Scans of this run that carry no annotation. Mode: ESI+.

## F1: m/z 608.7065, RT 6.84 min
Very strong: 133.085 / 365.135
Strong: 89.060 / 121.065 / 144.076 / 177.111 / 247.206 / 267.156 / 366.139 / 407.205 / 451.231 / 495.255 / 605.417
Medium: 165.090 / 166.088 / 210.115 / 291.229 / 606.425

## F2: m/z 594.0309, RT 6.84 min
Very strong: 133.085 / 177.111 / 365.134
Strong: 89.059 / 121.064 / 147.079 / 247.205 / 263.236 / 291.231 / 363.176 / 407.202 / 451.228 / 495.255
Medium: 85.101 / 124.081 / 165.090 / 366.139 / 452.232

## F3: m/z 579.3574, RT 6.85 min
Very strong: 89.060 / 133.086 / 177.112 / 247.204 / 365.135 / 451.229 / 495.257
Strong: 121.064 / 124.080 / 144.077 / 165.090 / 291.230 / 363.174 / 366.140 / 407.202
Medium: 147.080 / 277.097 / 337.202

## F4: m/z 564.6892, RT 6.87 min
Very strong: 89.061 / 121.065 / 133.087 / 247.208 / 365.141 / 451.236 / 561.404
Strong: 144.078 / 147.083 / 165.093 / 177.113 / 188.106 / 277.101 / 291.236 / 407.210 / 495.258 / 562.404 / 562.497

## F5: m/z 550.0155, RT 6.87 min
Very strong: 89.061 / 121.066 / 133.087 / 177.114 / 247.207 / 407.208
Strong: 147.082 / 149.096 / 165.093 / 233.074 / 251.085 / 277.101 / 363.180 / 365.139 / 451.235 / 495.261
Medium: 87.044 / 196.087

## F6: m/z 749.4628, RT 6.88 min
Very strong: 749.457
Medium: 89.061 / 133.087 / 177.113 / 247.209 / 291.235
Weak: 121.066 / 144.078 / 147.082 / 165.093 / 166.092 / 188.105 / 407.207 / 451.235 / 495.261 / 746.447 / 746.952 / 747.451

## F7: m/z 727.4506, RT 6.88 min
Very strong: 727.443
Medium: 89.061 / 133.087 / 177.114 / 247.209 / 291.235 / 724.433
Weak: 102.069 / 121.066 / 144.077 / 165.092 / 166.091 / 365.139 / 407.209 / 451.236 / 495.262 / 724.938 / 725.443

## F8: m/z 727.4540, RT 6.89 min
Very strong: 727.448
Medium: 89.061 / 133.088 / 247.210 / 724.439 / 724.942
Weak: 102.069 / 121.067 / 144.079 / 147.083 / 165.094 / 166.093 / 177.115 / 291.237 / 407.210 / 451.238 / 495.268 / 725.445

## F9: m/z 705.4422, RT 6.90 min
Very strong: 705.434
Strong: 365.142
Medium: 89.061 / 133.088 / 177.115 / 247.211 / 366.146 / 702.424 / 702.927
Weak: 121.067 / 144.079 / 165.093 / 166.093 / 291.237 / 407.211 / 451.239 / 495.266 / 703.428

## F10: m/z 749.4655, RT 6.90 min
Very strong: 749.462
Medium: 89.061 / 133.088 / 247.210 / 746.453
Weak: 121.066 / 144.080 / 147.082 / 165.093 / 166.093 / 177.115 / 221.142 / 291.237 / 407.214 / 451.238 / 495.267 / 746.957 / 747.459

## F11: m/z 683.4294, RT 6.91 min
Very strong: 683.421
Medium: 133.088 / 680.412 / 680.915
Weak: 89.062 / 121.067 / 144.080 / 165.093 / 166.093 / 177.116 / 247.210 / 291.237 / 365.144 / 366.146 / 407.212 / 451.239 / 495.265 / 681.415

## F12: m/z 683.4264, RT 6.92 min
Very strong: 683.421
Medium: 89.062 / 133.088 / 247.210 / 680.411
Weak: 121.067 / 144.080 / 147.083 / 165.093 / 177.115 / 291.237 / 365.144 / 366.147 / 407.211 / 451.239 / 495.266 / 680.916 / 681.418

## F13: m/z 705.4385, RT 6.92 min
Very strong: 705.435
Strong: 365.143
Medium: 133.088 / 177.115 / 247.210 / 702.425 / 702.927
Weak: 89.061 / 121.067 / 144.080 / 165.093 / 166.093 / 291.237 / 366.147 / 407.212 / 451.242 / 495.266 / 703.430

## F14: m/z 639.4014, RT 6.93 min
Very strong: 639.394
Medium: 133.088 / 247.210 / 636.385 / 636.889
Weak: 89.062 / 102.069 / 121.067 / 144.079 / 165.094 / 166.093 / 177.115 / 291.237 / 365.143 / 407.213 / 451.238 / 495.263 / 637.387

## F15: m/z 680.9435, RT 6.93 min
Very strong: 365.143
Strong: 89.061 / 121.066 / 133.088 / 177.116 / 247.211 / 291.237 / 337.110 / 366.145
Medium: 124.083 / 144.079 / 147.083 / 165.094 / 166.094 / 188.107 / 407.212 / 451.241 / 495.267

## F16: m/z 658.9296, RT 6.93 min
Very strong: 89.061 / 133.088 / 177.116 / 247.211
Strong: 121.067 / 147.082 / 165.095 / 291.237 / 365.142 / 407.210 / 451.238 / 495.263
Medium: 124.083 / 144.079 / 155.101 / 166.093 / 221.143 / 363.186

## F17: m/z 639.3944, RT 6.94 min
Very strong: 639.392
Medium: 89.061 / 133.088 / 247.209 / 636.384 / 636.882
Weak: 121.066 / 144.079 / 147.081 / 165.093 / 166.092 / 177.114 / 291.236 / 365.142 / 407.210 / 451.238 / 495.265 / 637.388

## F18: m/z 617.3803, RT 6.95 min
Very strong: 617.378
Medium: 133.088 / 247.210 / 393.976 / 477.996 / 540.015 / 558.025 / 614.369 / 614.872
Weak: 89.061 / 121.067 / 177.115 / 291.235 / 407.212 / 451.236 / 455.995 / 476.000 / 615.371

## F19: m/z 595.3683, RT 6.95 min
Very strong: 595.365
Medium: 121.066 / 133.087 / 247.210 / 592.356 / 592.857
Weak: 89.062 / 102.069 / 144.079 / 147.081 / 165.093 / 177.115 / 291.237 / 363.183 / 407.209 / 451.239 / 495.264 / 593.361

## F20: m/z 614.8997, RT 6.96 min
Very strong: 89.061 / 121.066 / 133.088 / 247.209
Strong: 144.078 / 147.084 / 177.114 / 291.235 / 407.211 / 451.236 / 495.262
Medium: 85.103 / 102.069 / 124.083 / 135.082 / 166.094 / 319.230 / 337.109

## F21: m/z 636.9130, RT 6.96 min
Very strong: 89.061 / 121.066 / 133.088 / 177.114 / 247.208 / 337.110 / 365.143
Strong: 144.079 / 147.082 / 165.093 / 166.092 / 188.104 / 291.237 / 338.111 / 407.211 / 451.239 / 495.265 / 633.430

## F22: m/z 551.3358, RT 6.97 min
Very strong: 551.335
Medium: 89.062 / 121.066 / 133.088 / 247.207 / 451.238 / 548.327 / 548.828 / 549.327
Weak: 91.057 / 147.083 / 165.091 / 177.115 / 291.233 / 407.208 / 475.213 / 495.259 / 549.654

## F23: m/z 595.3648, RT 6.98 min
Very strong: 595.362
Medium: 89.061 / 121.066 / 133.087 / 247.209 / 592.353 / 592.856
Weak: 144.078 / 147.082 / 166.093 / 177.114 / 279.125 / 337.110 / 365.142 / 407.207 / 451.236 / 495.261 / 593.363

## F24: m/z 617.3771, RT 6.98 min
Very strong: 540.012 / 617.377
Strong: 477.994 / 558.022
Medium: 89.061 / 121.066 / 133.088 / 247.207 / 319.228 / 331.957 / 393.976 / 413.980 / 415.979 / 455.992 / 476.001 / 614.367 / 614.870 / 615.371

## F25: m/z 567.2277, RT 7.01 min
Very strong: 567.226
Strong: 347.115
Medium: 121.063 / 133.088 / 233.079 / 445.189 / 446.194 / 451.234 / 565.347
Weak: 89.061 / 123.043 / 177.111 / 181.086 / 337.106 / 363.182 / 407.205 / 495.261 / 564.347

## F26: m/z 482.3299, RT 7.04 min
Very strong: 341.310
Strong: 310.316 / 342.311
Medium: 105.036 / 109.102 / 113.060 / 123.044 / 123.119 / 133.090 / 155.011 / 181.083 / 209.084 / 223.093 / 237.110 / 285.177 / 303.188 / 311.317 / 328.168

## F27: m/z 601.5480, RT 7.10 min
Very strong: 247.245 / 265.256 / 283.266
Strong: 149.134 / 266.259 / 284.270
Medium: 121.102 / 125.097 / 135.118 / 139.113 / 153.129 / 163.150 / 167.145 / 177.166 / 181.160 / 191.181 / 195.176 / 248.248

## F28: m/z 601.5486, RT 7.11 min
Very strong: 247.245 / 265.256 / 283.267
Strong: 149.134 / 266.259
Medium: 121.103 / 125.097 / 135.118 / 139.113 / 153.129 / 163.150 / 167.145 / 177.166 / 181.161 / 191.182 / 195.176 / 248.248 / 284.270

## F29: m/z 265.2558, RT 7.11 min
Very strong: 81.071 / 93.071 / 95.087 / 107.087 / 109.103 / 121.102 / 135.118 / 149.134
Strong: 67.056 / 69.071 / 79.056 / 83.087 / 97.066 / 97.102 / 123.118 / 163.149 / 247.244 / 265.256

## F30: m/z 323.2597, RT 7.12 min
Very strong: 95.086 / 97.102 / 107.086 / 121.102 / 135.118 / 149.135
Strong: 83.087 / 97.066 / 109.102 / 125.097 / 139.113 / 163.150 / 167.143 / 177.167 / 247.246 / 265.255 / 321.211 / 323.259

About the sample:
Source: Homo sapiens
Mass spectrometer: maXis
Preparation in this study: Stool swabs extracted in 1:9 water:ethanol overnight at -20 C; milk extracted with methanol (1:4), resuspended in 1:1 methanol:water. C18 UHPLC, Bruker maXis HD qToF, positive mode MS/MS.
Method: C18 RP-UHPLC, positive mode, Bruker maXis
Material: infant stool
Clinical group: preterm infant
Project: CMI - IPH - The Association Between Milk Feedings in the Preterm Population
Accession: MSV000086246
